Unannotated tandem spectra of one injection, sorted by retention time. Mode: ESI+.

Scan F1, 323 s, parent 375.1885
373.198|21 360.207|24 359.193|42 358.196|100 357.219|31 343.172|96 341.138|26 337.261|19
327.228|24 298.213|14 228.176|17 221.154|17 213.110|29 211.132|24 211.076|37 209.145|39
197.041|24 183.150|25 163.111|26 151.109|21 137.059|17 121.098|34

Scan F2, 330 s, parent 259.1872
259.188|23 242.146|12 241.170|27 201.146|14 196.134|14 189.100|14 171.171|19 161.125|19
143.107|12 141.136|14 140.146|5 111.042|11 99.080|100

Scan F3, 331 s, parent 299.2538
299.253|4 283.280|11 282.278|100 264.264|6 252.266|11

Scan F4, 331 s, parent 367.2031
367.206|100 365.195|8 351.240|6 347.232|5 337.186|4 335.089|3 333.283|3 333.200|3
332.164|7 327.098|4 319.191|5 305.183|4 292.194|3 284.158|6 281.167|4 277.218|3
263.230|5 227.123|4 215.020|2 212.786|2 203.014|4 194.159|7

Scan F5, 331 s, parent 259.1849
259.186|50 212.132|17 211.081|10 205.193|34 193.113|30 178.854|8 176.114|24 172.081|23
149.099|28 143.102|28 99.080|100

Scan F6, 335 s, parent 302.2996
286.312|6 285.299|35 285.227|8 284.295|100 284.206|8 283.277|19 282.286|10 269.153|9
259.121|5 254.284|23 249.186|4 243.060|10 227.125|9 169.085|11 167.104|11 137.134|11
125.098|9 109.101|12 97.096|9

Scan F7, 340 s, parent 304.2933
302.307|51 285.301|69 284.293|100 278.756|8 266.288|37 259.204|15 255.291|23 254.260|18
245.175|19 245.134|14 242.116|15 218.139|23 217.138|24 212.232|22 212.219|16 183.169|23
177.158|14 175.115|19 143.104|31 115.072|32 95.065|24 91.049|24

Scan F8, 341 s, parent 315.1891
296.309|30 296.256|39 295.228|42 279.231|45 251.254|40 235.200|53 227.150|50 226.132|26
213.130|62 209.100|26 188.114|59 187.115|100 187.080|26 182.128|25 176.074|28 175.124|34
159.100|43 149.062|78 147.121|26 147.079|28 109.101|32 96.071|29

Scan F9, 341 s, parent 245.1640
234.128|10 226.181|13 218.154|24 217.194|6 217.143|100 217.094|9 209.152|17 200.137|20
199.137|84 181.086|18 171.143|23 153.089|24 143.096|17 126.101|14 125.093|33 98.103|23
97.082|21

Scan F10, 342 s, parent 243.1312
243.132|100 227.186|6 225.102|6 217.145|27 217.122|9 209.117|7 207.136|7 197.135|7
183.109|8 183.092|5 167.142|8 166.904|2 140.986|1 129.092|6 125.096|7 99.045|9
97.099|7 95.087|11

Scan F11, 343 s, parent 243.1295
240.914|12 239.101|36 226.192|17 225.189|30 217.143|100 199.132|64 197.122|33 171.137|10
165.090|30 153.094|49 103.073|32 99.080|32

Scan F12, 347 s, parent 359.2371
359.241|31 342.274|4 313.204|10 279.238|5 218.145|15 217.143|100 199.131|12 189.110|24
171.133|6 171.103|10 171.082|4 153.090|3 125.095|21 125.074|4 97.098|11 91.054|3

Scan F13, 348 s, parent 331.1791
329.160|73 319.970|48 314.282|55 313.270|82 313.175|44 312.325|100 295.233|36 293.241|60
283.204|51 255.230|99 237.190|52 229.050|53 167.068|77 157.088|71 149.057|67 141.090|44
109.103|47

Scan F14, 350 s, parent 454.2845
451.183|11 437.285|18 436.292|37 435.311|13 435.280|11 429.127|12 314.281|38 313.274|100
297.180|12 277.217|12 269.231|12 247.135|14 245.135|13 245.071|17 239.132|14 237.117|22
192.156|15 175.033|11 173.141|16 112.122|12 110.055|13 95.086|13

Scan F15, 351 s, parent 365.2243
365.228|100 363.264|7 363.219|13 363.153|5 321.246|5 310.112|6 301.147|7 265.140|5
261.038|4 243.172|4 239.133|6 237.156|5 227.132|5 215.040|6 209.136|4 209.072|7
194.108|5 193.064|4 183.140|5 163.139|4 147.116|5 111.040|5

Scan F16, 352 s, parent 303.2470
285.241|33 268.235|10 267.232|27 257.214|8 239.198|100 221.190|76 211.203|37 204.189|8
203.177|34 194.198|12 193.192|13 185.150|9 179.177|9 165.125|11 163.146|15 151.148|9
147.115|11 145.083|20 141.101|8 137.097|8 109.100|14 97.096|10

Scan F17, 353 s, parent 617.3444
615.347|20 600.351|33 599.339|89 571.313|17 554.313|30 443.285|18 443.261|23 429.251|96
415.227|21 401.213|100 383.206|81 371.236|20 319.218|24 229.166|17 228.130|17 227.128|73
217.141|35 213.114|46 206.953|17 195.134|16 181.117|17 171.103|49

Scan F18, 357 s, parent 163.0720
106.037|95 105.030|100 91.053|73

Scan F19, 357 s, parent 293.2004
293.204|100 291.193|9 291.169|7 263.202|7 257.171|9 253.102|8 246.188|6 209.080|8
173.136|10 165.084|6 119.046|12

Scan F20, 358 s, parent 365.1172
363.215|66 361.038|16 347.276|47 331.186|37 325.219|50 321.191|28 305.082|57 268.161|57
235.136|84 217.119|100 195.095|69 179.120|94 173.790|26 153.055|78 133.102|91 119.088|68
95.048|71

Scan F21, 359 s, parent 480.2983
478.323|7 465.328|5 463.303|15 462.299|20 461.286|6 419.255|15 363.236|5 351.147|5
340.292|20 339.289|100 317.222|6 308.296|10 308.255|5 281.137|5 259.099|5 249.145|5
231.130|6 216.073|7 209.116|7 209.076|7 151.140|5 99.080|5

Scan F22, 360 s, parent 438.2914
438.295|100 423.290|7 422.339|10 421.287|14 421.262|7 403.283|8 395.251|9 378.237|7
375.258|8 359.206|8 298.283|8 297.273|8 285.294|9 284.291|13 278.175|7 267.288|31
266.283|51 243.158|7 209.099|7 154.997|8 98.976|11 81.058|12

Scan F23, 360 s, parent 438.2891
422.306|13 420.300|28 403.258|9 395.254|29 364.235|12 349.270|9 307.190|11 298.262|11
285.298|9 284.303|26 267.288|25 266.283|100 203.086|12 195.145|9 184.072|9 169.082|8
155.006|9 149.095|9 119.081|9 115.020|8 111.079|9 109.099|9

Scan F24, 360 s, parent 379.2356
377.224|100 363.259|56 359.217|48 315.119|53 305.202|62 277.150|30 267.257|38 263.163|37
261.099|49 245.066|39 239.147|35 228.055|63 223.093|47 217.190|49 197.112|46 189.109|44
185.077|61 177.126|75 171.097|42 153.127|86 125.099|54 105.066|66

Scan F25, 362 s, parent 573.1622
571.347|100 571.297|30 556.365|36 553.376|36 535.370|30 511.299|51 393.272|30 379.263|33
367.241|41 331.203|35 311.230|33 269.164|35 249.144|32 247.201|33 219.987|35 191.123|36
175.111|85 173.097|29 150.056|34 135.121|46 125.094|36 125.067|40

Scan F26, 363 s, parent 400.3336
398.302|33 383.273|26 353.238|21 341.268|100 340.333|21 338.271|25 319.282|25 311.227|35
309.171|27 287.195|30 283.264|27 277.101|27 276.115|34 271.156|39 253.171|21 239.229|27
183.105|21 181.120|32 163.078|28 159.115|26 109.099|31 85.027|46

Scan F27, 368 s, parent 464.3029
464.308|100 449.339|14 443.279|13 405.305|14 390.262|12 368.254|10 347.216|10 310.302|21
307.168|12 297.210|12 293.301|18 292.300|51 281.251|10 279.198|10 265.136|14 247.130|14
179.178|11 177.079|12 168.076|12 142.032|12 139.076|12 99.072|13

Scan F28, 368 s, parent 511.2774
509.308|47 477.307|13 451.271|17 366.131|11 341.656|18 321.117|12 296.209|12 296.147|24
295.155|100 271.172|11 257.927|12 240.126|12 239.126|47 199.124|12 197.042|15 173.131|12
171.098|21 151.111|12 133.089|12 113.058|12 99.082|12 95.088|13

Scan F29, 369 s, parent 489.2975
472.312|6 471.292|27 436.142|5 321.234|5 315.151|6 311.269|5 274.161|6 273.167|100
231.134|5 227.128|32 217.144|13 199.133|13 192.063|6 171.143|5 171.099|10 161.129|5
153.091|8 135.079|7 126.098|5 125.095|8 107.085|5 97.099|13

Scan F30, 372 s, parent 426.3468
392.351|44 369.311|48 365.138|40 361.237|53 343.242|42 333.213|41 293.214|43 285.209|52
283.195|41 269.174|48 239.165|47 217.102|49 208.216|40 187.164|65 187.111|45 183.103|40
161.132|43 123.081|39 119.089|39 115.036|53 99.085|60 85.028|100

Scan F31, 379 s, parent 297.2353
295.221|7 280.238|19 279.230|100 279.183|8 257.245|7 251.241|9 243.218|8 240.244|7
239.170|5 212.035|5 181.153|5 180.145|7 179.148|6 177.058|5 169.121|22 165.153|6
165.060|6 159.123|5 123.116|6 109.103|7 97.092|7 81.074|5

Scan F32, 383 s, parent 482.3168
482.314|72 465.300|17 464.320|25 436.222|14 435.224|15 421.267|14 419.169|12 405.207|12
343.332|15 342.309|46 341.303|100 341.240|12 319.225|14 309.293|15 275.185|14 264.206|12
253.036|12 206.150|15 155.008|16 137.131|15 105.071|19 91.053|15

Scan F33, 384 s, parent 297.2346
295.145|7 279.232|100 277.220|16 261.151|8 257.241|9 252.243|9 251.239|18 251.201|10
239.102|7 235.156|9 193.157|10 191.140|12 184.140|8 183.138|66 183.106|13 167.109|20
155.107|7 135.118|8 127.113|7 121.100|7 109.098|11 95.088|8

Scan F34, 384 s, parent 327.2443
325.291|8 325.198|7 309.242|25 308.235|7 282.211|8 281.214|100 280.234|14 279.234|18
279.197|7 269.240|11 267.267|9 265.213|11 263.199|26 262.229|11 235.206|11 233.189|6
205.199|8 186.218|8 151.111|8 125.056|9 97.061|6 91.055|11

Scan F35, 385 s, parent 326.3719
309.240|29 308.271|14 306.230|13 282.219|20 281.213|100 279.235|45 279.182|15 277.100|16
263.200|23 241.090|14 233.233|14 233.199|16 197.197|14 188.204|16 186.223|65 172.988|16
165.116|12 161.071|23 139.113|14 133.085|16 121.100|16 109.088|16

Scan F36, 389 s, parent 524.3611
522.357|11 521.338|6 509.337|6 508.373|5 507.362|6 506.365|12 342.306|5 341.307|9
321.243|6 291.181|5 277.147|5 258.111|11 245.136|13 223.093|5 193.120|5 185.080|11
184.074|100 184.044|5 137.140|5 104.106|23 97.102|5 95.052|5

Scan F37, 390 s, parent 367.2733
367.278|100 365.261|15 365.223|5 365.129|6 365.075|3 363.781|3 347.258|3 321.261|4
267.955|2 263.241|6 197.166|3 193.144|5 182.088|5 181.088|13 169.123|4 125.988|1
121.063|4 111.077|7

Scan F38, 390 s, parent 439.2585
437.287|36 421.348|44 420.229|26 419.230|22 406.190|30 367.162|21 343.197|23 311.220|23
297.207|16 295.161|39 277.094|23 267.124|25 253.097|28 245.164|30 243.126|25 240.137|35
240.118|46 239.128|100 235.093|19 201.144|21 189.117|20 127.104|34

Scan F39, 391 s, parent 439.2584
437.253|88 437.140|63 421.361|100 403.230|58 375.196|67 364.120|53 333.210|61 332.152|64
325.215|56 268.233|71 265.188|68 243.123|48 239.119|78 239.091|49 236.155|49 202.153|50
163.106|67 133.088|81 125.052|49 121.103|67 113.128|57 107.088|73

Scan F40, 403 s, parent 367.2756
365.263|100 365.149|10 352.035|8 351.282|15 349.286|14 348.220|14 327.184|13 321.207|7
305.184|20 277.176|12 237.151|10 237.058|22 236.138|14 233.116|9 217.150|17 209.056|21
207.036|14 149.135|6 147.167|24 125.094|15 111.115|20 111.079|16

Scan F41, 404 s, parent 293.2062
293.210|100 291.144|7 277.301|3 276.198|4 275.173|4 253.084|8 249.064|3 223.135|7
211.168|5 205.118|5 201.176|1 191.070|6 177.122|5 153.130|6 151.113|6 137.091|3
117.069|5 109.097|6 93.071|4

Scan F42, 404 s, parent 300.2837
283.256|83 281.246|74 265.205|48 263.229|100 246.135|17 245.231|50 245.144|41 239.243|77
239.120|36 218.941|67 205.155|74 189.117|17 188.094|34 179.149|37 161.126|49 157.100|44
153.172|40 131.082|67 109.103|58 99.085|51 95.084|81

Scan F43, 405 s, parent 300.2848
298.271|32 298.135|30 283.257|100 283.170|38 282.279|27 281.271|34 281.240|53 263.239|31
263.186|31 243.119|27 237.146|70 235.249|44 235.207|35 234.799|16 210.967|39 181.160|47
141.095|38 125.097|52 95.090|40

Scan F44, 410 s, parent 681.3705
679.427|100 678.473|35 627.933|27 563.387|26 494.301|27 494.279|25 493.260|24 491.381|33
465.246|95 381.139|22 327.185|25 307.220|35 303.119|22 295.197|23 267.174|23 239.129|59
227.123|23 217.133|24 171.099|35 168.098|27 158.067|27 123.078|24

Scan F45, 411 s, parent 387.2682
368.243|8 360.230|5 359.242|17 359.196|10 353.226|8 353.172|10 345.210|8 333.206|9
279.099|7 271.155|11 218.144|10 217.143|100 199.137|9 195.141|9 182.818|4 171.142|11
153.097|12 125.097|14

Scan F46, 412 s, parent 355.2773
355.275|100 337.275|29 337.246|16 336.322|9 332.307|12 331.306|40 313.297|13 264.238|33
263.237|56 246.229|7 245.227|69 182.132|10 171.148|9 165.139|11 137.052|11 135.115|10
133.100|15 113.076|8 111.075|8 109.099|12 97.048|11 95.014|7

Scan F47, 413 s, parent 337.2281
335.252|9 295.220|5 295.125|7 292.192|7 291.194|40 280.172|5 263.184|5 245.201|6
239.172|7 233.231|8 211.169|4 194.129|4 193.199|8 193.122|100 193.092|3 192.847|4
121.105|8 99.079|8

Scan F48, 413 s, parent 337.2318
335.301|4 335.250|7 335.191|6 292.196|17 291.194|100 289.172|6 279.160|5 273.160|8
243.131|6 231.169|7 207.068|6 199.128|6 197.164|6 194.121|20 193.123|96 179.098|7
167.104|6 165.096|5 152.106|5 151.083|5 117.049|11 99.081|6

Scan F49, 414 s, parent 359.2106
359.216|100 357.240|4 342.303|5 323.301|4 322.188|4 296.258|4 295.253|2 231.139|4
217.142|5 211.062|4 183.136|4 163.077|6 124.988|2 113.092|9

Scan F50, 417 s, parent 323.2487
321.228|97 321.172|47 307.255|53 307.218|52 276.198|45 265.254|53 264.138|31 263.120|32
252.090|39 251.083|51 223.152|51 220.961|23 192.075|57 155.106|44 151.100|70 121.063|55
109.065|77 98.985|100 95.084|16

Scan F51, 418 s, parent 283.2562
257.219|21 249.213|17 238.219|48 237.221|100 219.204|85 211.126|21 177.164|27 167.136|17
157.124|20 149.129|26 139.116|21 137.130|38 135.115|30 125.127|22 122.105|18 115.110|18
113.135|20 111.112|24 111.079|26 101.093|23 98.100|18 97.058|24

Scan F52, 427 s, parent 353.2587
351.215|29 333.190|12 332.307|16 331.298|100 327.290|13 323.219|13 313.279|12 311.295|17
308.145|15 271.244|12 263.217|17 225.201|22 218.005|15 169.133|12 165.130|17 153.099|13
149.106|20 147.056|16 131.086|23 101.039|23 99.059|24 98.039|21

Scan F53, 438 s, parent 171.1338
146.512|100 84.934|100

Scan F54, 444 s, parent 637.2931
635.458|18 635.423|13 635.339|14 591.369|11 583.327|10 583.245|15 582.247|52 581.243|100
526.177|13 525.188|43 490.487|10 437.195|10 429.259|10 420.303|10 393.087|70 359.284|10
357.228|13 338.037|10 337.030|60 227.041|13 189.164|11 105.067|14

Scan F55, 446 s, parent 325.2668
309.202|6 307.261|6 303.276|7 281.246|8 280.235|31 279.231|100 269.237|6 233.228|6
207.987|5 191.143|6 183.140|27 169.119|8 142.133|5 141.132|9 140.120|7 137.124|6
135.080|5 127.108|7 125.045|8 123.114|6 109.104|15 95.075|7

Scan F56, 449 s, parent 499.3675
469.315|16 440.355|42 439.355|28 397.340|19 379.337|20 309.240|22 269.229|19 249.185|100
247.173|21 232.115|18 229.194|19 218.196|19 204.194|16 192.180|21 191.182|42 189.162|92
177.103|17 177.047|17 175.146|28 164.086|21 147.115|17 95.088|18

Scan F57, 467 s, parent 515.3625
455.358|19 437.331|41 404.205|18 396.336|39 377.324|18 321.107|18 297.228|18 247.168|29
236.167|17 233.147|25 217.184|18 213.114|18 205.191|19 191.180|100 191.116|21 189.158|19
187.146|28 169.103|29 161.130|29 159.117|23 133.105|23 99.083|18

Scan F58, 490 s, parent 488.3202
486.389|58 486.350|32 485.697|42 477.852|49 477.351|41 459.288|46 375.195|35 341.340|28
329.273|28 313.282|51 265.164|76 254.291|52 239.145|33 226.169|43 177.110|100 155.179|60
141.163|40 136.151|35 133.079|90 124.081|58 91.060|41 89.058|65

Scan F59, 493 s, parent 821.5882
821.598|100 819.529|1 818.659|1 817.658|1 801.532|1 763.535|1 651.341|1 636.196|1
588.507|1 453.327|1 449.311|1 439.134|1 335.181|1 323.189|1 297.174|1 277.184|1
261.132|1 239.138|1 227.124|1 175.133|2 172.130|1 89.059|1

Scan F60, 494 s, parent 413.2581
411.337|42 411.196|32 395.370|24 366.371|38 353.137|36 317.276|20 301.145|69 275.275|71
227.156|64 213.161|50 189.167|46 189.013|62 119.086|100 107.077|41

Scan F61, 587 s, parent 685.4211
682.364|51 651.477|54 635.300|61 556.076|48 515.105|46 457.193|45 399.198|52 378.997|55
345.010|51 324.891|46 315.350|56 312.169|43 290.257|92 282.813|66 282.086|45 270.982|62
258.939|54 250.080|71 234.116|46 233.041|52 227.085|100 176.038|61

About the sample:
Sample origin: Mus musculus
Mass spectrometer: maXis
Preparation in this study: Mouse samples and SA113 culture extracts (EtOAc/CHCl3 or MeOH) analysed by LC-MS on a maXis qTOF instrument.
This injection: group: G2
Data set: Staphylococcus aureus SA113 - Mice atopic dermatitis experiments
MassIVE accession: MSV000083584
